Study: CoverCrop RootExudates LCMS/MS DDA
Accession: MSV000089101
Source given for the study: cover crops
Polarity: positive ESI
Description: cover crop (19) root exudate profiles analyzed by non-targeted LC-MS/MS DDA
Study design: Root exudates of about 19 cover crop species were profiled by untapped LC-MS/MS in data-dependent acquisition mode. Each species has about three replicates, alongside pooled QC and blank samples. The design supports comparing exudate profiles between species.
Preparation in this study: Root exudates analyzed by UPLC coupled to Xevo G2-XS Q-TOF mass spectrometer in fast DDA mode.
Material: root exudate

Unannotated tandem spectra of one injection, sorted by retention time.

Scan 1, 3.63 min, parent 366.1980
10-100%: m/z 109.0659, 112.1135, 130.0546, 133.1057, 150.1028, 151.1131, 265.1653, 348.2121, 349.2068, 349.2237

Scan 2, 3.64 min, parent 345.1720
10-100%: m/z 99.0790, 109.0644, 121.1007, 123.0812, 125.0962, 134.1011, 135.0901, 187.1423, 244.1557, 328.1923

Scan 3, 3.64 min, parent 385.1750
10-100%: m/z 112.1123, 123.0799, 145.0618, 147.0811, 147.1190, 161.1033, 165.0964, 174.0781, 367.2216, 385.1801

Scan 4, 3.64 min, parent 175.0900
10-100%: m/z 91.0565, 134.1054, 159.0931, 160.0992
0-10%: m/z 119.0845, 134.0959, 142.0755, 145.0637, 145.0740, 161.1066

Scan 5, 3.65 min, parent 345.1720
10-100%: m/z 81.0690, 91.0554, 99.0783, 108.0846, 121.1009, 123.0809, 133.1033, 156.1387, 187.1458, 345.1757

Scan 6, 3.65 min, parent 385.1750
10-100%: m/z 100.1106, 103.0386, 109.0659, 112.1109, 123.0826, 147.0790, 165.0894, 165.0998, 367.1788, 368.1785

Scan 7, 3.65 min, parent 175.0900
10-100%: m/z 91.0585, 134.0959, 145.0785, 159.0918, 160.0991
0-10%: m/z 117.0717, 119.0736, 119.0857, 146.0918, 161.0827

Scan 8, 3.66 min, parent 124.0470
10-100%: m/z 77.0386, 80.0502, 81.0584, 94.0662
0-10%: m/z 79.0554, 94.0721, 96.0786, 106.0655, 108.0461, 109.0533

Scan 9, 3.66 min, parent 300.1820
10-100%: m/z 95.0848, 110.0942, 112.1130, 121.1059, 123.0792, 140.0772, 152.1079, 182.1202, 226.1478, 282.2095

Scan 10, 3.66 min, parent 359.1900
10-100%: m/z 86.0988, 107.0860, 109.0650, 109.0734, 112.1135, 113.0611, 114.0928, 121.1052, 123.0811, 296.2106

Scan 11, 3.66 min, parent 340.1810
10-100%: m/z 96.0823, 109.0667, 112.1135, 123.0769, 135.0822, 149.0220, 149.0348, 160.0929, 209.1660, 322.2491

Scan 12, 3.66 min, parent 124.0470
10-100%: m/z 77.0386, 79.0576, 80.0496, 81.0574, 94.0641, 96.0813, 106.0702, 108.0432
0-10%: m/z 79.0507, 94.0730

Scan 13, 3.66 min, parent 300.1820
10-100%: m/z 95.0856, 110.0993, 112.1120, 113.0620, 119.0896, 140.0692, 152.1083, 184.1293, 227.1499, 282.1536

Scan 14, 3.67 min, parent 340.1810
10-100%: m/z 109.0635, 112.1133, 114.0937, 123.0815, 149.0229, 149.0303, 169.0877, 209.1662, 322.2158, 322.2495

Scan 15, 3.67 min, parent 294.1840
10-100%: m/z 141.1032, 223.1806, 224.1835
0-10%: m/z 142.1076, 188.1471, 205.1807, 212.0599, 213.1230, 248.1655, 294.1816

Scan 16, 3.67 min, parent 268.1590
10-100%: m/z 105.0682, 109.0824, 111.0804, 112.1127, 122.0974, 123.0804, 133.1078, 168.1071, 233.1650, 251.1810

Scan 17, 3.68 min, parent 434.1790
10-100%: m/z 85.0283, 97.0286, 105.0704, 115.0416, 127.0405, 135.0845, 145.0488, 149.0940, 195.1012, 238.1193

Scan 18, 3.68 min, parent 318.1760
10-100%: m/z 108.0822, 148.1124, 236.1288
0-10%: m/z 178.0890, 190.1245, 242.1610, 262.1271, 272.1680, 288.2096, 300.1678

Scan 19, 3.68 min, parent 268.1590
10-100%: m/z 93.0704, 95.0620, 110.0987, 112.1110, 123.0800, 134.1029, 140.1098, 149.0996, 168.1036, 251.1785

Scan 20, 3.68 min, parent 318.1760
10-100%: m/z 108.0826, 236.1295, 318.1721
0-10%: m/z 107.0720, 112.1193, 164.1114, 178.0891, 190.1240, 237.1332, 272.1724

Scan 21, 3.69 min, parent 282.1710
10-100%: m/z 110.0970, 112.1106, 112.1163, 119.0886, 122.0990, 124.0829, 133.1014, 134.0987, 152.1042, 282.1706

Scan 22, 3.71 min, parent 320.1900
10-100%: m/z 101.0603, 110.0970, 192.1732, 192.1823, 238.1443, 239.1467, 302.1770
0-10%: m/z 191.1699, 274.1785, 303.1814

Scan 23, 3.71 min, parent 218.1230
10-100%: m/z 105.0710, 121.0880, 135.1167, 146.0964, 147.0964, 158.0756, 160.1117, 160.1193, 161.1178, 162.1275

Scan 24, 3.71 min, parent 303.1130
10-100%: m/z 120.0838, 123.0784, 123.0896, 176.1080, 222.1117, 222.1222, 243.1215, 245.1300, 258.1841, 286.1881

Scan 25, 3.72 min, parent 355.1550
10-100%: m/z 93.0692, 105.0708, 112.1105, 112.1194, 123.0905, 137.0612, 139.0781, 177.1070, 181.0870, 238.1600

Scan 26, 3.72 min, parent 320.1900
10-100%: m/z 101.0605, 110.0974, 192.1753, 238.1444
0-10%: m/z 101.0688, 109.0888, 111.0986, 123.0853, 180.1047, 192.1393

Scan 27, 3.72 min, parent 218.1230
10-100%: m/z 115.0521, 121.0886, 121.0939, 129.0727, 145.0879, 146.0968, 160.1139, 161.1163, 161.1248, 162.1283

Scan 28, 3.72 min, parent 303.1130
10-100%: m/z 123.0783, 123.0885, 134.0998, 160.1103, 190.1233, 222.1116, 240.1750, 258.1830, 274.1819, 286.1794

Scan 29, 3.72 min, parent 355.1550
10-100%: m/z 112.1138, 123.0800, 139.0742, 149.0986, 177.0939, 181.0845, 212.1165, 267.1631, 337.1836, 338.2331

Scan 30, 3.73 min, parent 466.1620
10-100%: m/z 112.0758, 130.0524, 177.0333, 177.0441, 195.1004, 256.1010, 273.1262, 292.1920, 301.1243, 367.1858
